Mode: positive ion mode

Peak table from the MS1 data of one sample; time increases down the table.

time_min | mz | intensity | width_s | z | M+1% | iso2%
17.39 | 304.963 | 3.7e1 | 3 | - | - | -
17.39 | 703.623 | 3.0e1 | 4 | - | - | -
17.39 | 1022.545 | 2.2e1 | 4 | - | - | -
17.39 | 666.608 | 7.8e1 | 4 | - | - | -
17.39 | 619.538 | 7.1e1 | 5 | - | - | -
17.39 | 581.539 | 5.1e1 | 6 | - | - | -
17.39 | 629.526 | 4.0e1 | 4 | - | - | -
17.39 | 561.467 | 3.9e1 | 2 | - | - | -
17.39 | 401.919 | 3.5e1 | 9 | - | - | -
17.39 | 496.444 | 3.2e1 | 10 | - | - | -
17.39 | 738.657 | 2.9e1 | 3 | - | - | -
17.39 | 433.319 | 2.2e1 | 5 | - | - | -
17.39 | 326.860 | 2.1e1 | 4 | - | - | -
17.40 | 548.469 | 6.1e1 | 4 | - | - | -
17.40 | 704.637 | 6.0e1 | 7 | - | - | -
17.40 | 686.470 | 5.4e1 | 5 | - | - | -
17.40 | 362.905 | 4.1e1 | 4 | - | - | -
17.40 | 748.703 | 2.7e1 | 4 | - | - | -
17.41 | 659.569 | 5.5e1 | 14 | - | - | -
17.41 | 495.431 | 1.4e1 | 4 | - | - | -
17.42 | 630.537 | 7.9e1 | 10 | - | - | -
17.42 | 720.634 | 6.4e1 | 4 | - | - | -
17.42 | 553.493 | 4.1e1 | 4 | - | - | -
17.42 | 102.095 | 3.4e1 | 5 | - | - | -
17.42 | 556.412 | 2.3e1 | 3 | - | - | -
17.42 | 541.501 | 2.3e1 | 5 | - | - | -
17.42 | 440.916 | 1.5e1 | 5 | - | - | -
17.43 | 688.602 | 6.9e1 | 4 | - | - | -
17.43 | 623.578 | 6.8e1 | 10 | - | - | -
17.43 | 605.526 | 6.8e1 | 13 | - | - | -
17.43 | 565.501 | 6.1e1 | 7 | - | - | -
17.43 | 753.347 | 5.3e1 | 4 | - | - | -
17.43 | 526.495 | 5.3e1 | 4 | - | - | -
17.43 | 615.492 | 4.8e1 | 3 | - | - | -
17.43 | 661.580 | 4.4e1 | 4 | - | - | -
17.43 | 326.324 | 3.7e1 | 2 | - | - | -
17.43 | 712.614 | 3.7e1 | 8 | - | - | -
17.43 | 692.346 | 3.6e1 | 4 | - | - | -
17.43 | 747.632 | 2.9e1 | 4 | - | - | -
17.43 | 518.429 | 2.5e1 | 7 | - | - | -
17.43 | 689.462 | 2.4e1 | 3 | - | - | -
17.44 | 692.636 | 7.9e1 | 5 | - | - | -
17.44 | 658.561 | 6.8e1 | 8 | - | - | -
17.44 | 904.426 | 3.5e1 | 3 | - | - | -
17.44 | 556.539 | 3.3e1 | 4 | - | - | -
17.44 | 484.441 | 2.5e1 | 7 | - | - | -
17.44 | 504.405 | 2.0e1 | 6 | - | - | -
17.45 | 638.596 | 7.9e1 | 14 | - | - | -
17.45 | 535.456 | 3.6e1 | 6 | - | - | -
17.45 | 660.586 | 7.9e1 | 9 | - | - | -
17.45 | 663.614 | 5.3e1 | 5 | - | - | -
17.45 | 695.590 | 3.7e1 | 2 | - | - | -
17.45 | 498.467 | 3.0e1 | 5 | - | - | -
17.45 | 215.121 | 2.6e1 | 9 | - | - | -
17.45 | 492.416 | 2.4e1 | 4 | - | - | -
17.46 | 550.485 | 7.9e1 | 6 | 1 | 58 | -
17.46 | 540.508 | 7.1e1 | 24 | - | - | -
17.46 | 702.607 | 6.6e1 | 4 | - | - | -
17.46 | 614.510 | 5.4e1 | 8 | - | - | -
17.46 | 732.646 | 5.2e1 | 3 | - | - | -
17.46 | 362.912 | 4.6e1 | 4 | - | - | -
17.46 | 599.480 | 3.7e1 | 5 | - | - | -
17.46 | 537.478 | 3.6e1 | 4 | - | - | -
17.46 | 572.473 | 3.4e1 | 5 | - | - | -
17.46 | 559.457 | 3.3e1 | 11 | - | - | -
17.46 | 555.536 | 3.1e1 | 4 | - | - | -
17.46 | 715.616 | 2.4e1 | 6 | - | - | -
17.46 | 673.822 | 2.2e1 | 5 | - | - | -
17.47 | 579.510 | 7.4e1 | 15 | - | - | -
17.47 | 1021.557 | 6.6e1 | 8 | - | - | -
17.47 | 601.489 | 5.3e1 | 7 | - | - | -
17.47 | 670.561 | 5.2e1 | 3 | - | - | -
17.47 | 691.615 | 5.0e1 | 4 | - | - | -
17.47 | 685.571 | 3.6e1 | 5 | - | - | -
17.47 | 477.379 | 1.6e1 | 5 | - | - | -
17.48 | 645.544 | 6.9e1 | 14 | - | - | -
17.48 | 557.414 | 4.2e1 | 4 | - | - | -
17.49 | 619.545 | 7.2e1 | 11 | - | - | -
17.49 | 694.619 | 7.0e1 | 6 | - | - | -
17.49 | 728.638 | 4.5e1 | 10 | - | - | -
17.49 | 549.473 | 4.1e1 | 10 | - | - | -
17.49 | 587.492 | 3.8e1 | 5 | - | - | -
17.49 | 561.472 | 3.6e1 | 4 | - | - | -
17.49 | 498.460 | 3.2e1 | 12 | - | - | -
17.49 | 421.314 | 3.2e1 | 3 | - | - | -
17.49 | 598.595 | 2.8e1 | 4 | - | - | -
17.49 | 146.979 | 2.6e1 | 11 | - | - | -
17.49 | 455.290 | 2.6e1 | 5 | - | - | -
17.49 | 514.485 | 2.1e1 | 6 | - | - | -
17.50 | 616.532 | 7.6e1 | 8 | - | - | -
17.50 | 635.573 | 7.1e1 | 12 | - | - | -
17.50 | 563.495 | 4.7e1 | 5 | - | - | -
17.50 | 570.535 | 4.4e1 | 4 | - | - | -
17.50 | 566.844 | 3.3e1 | 4 | - | - | -
17.50 | 713.611 | 2.3e1 | 4 | - | - | -
17.50 | 513.476 | 1.6e1 | 6 | - | - | -
17.50 | 575.482 | 6.2e1 | 12 | - | - | -
17.50 | 577.498 | 5.9e1 | 6 | - | - | -
17.50 | 567.525 | 4.8e1 | 4 | - | - | -
17.50 | 508.441 | 3.6e1 | 7 | - | - | -
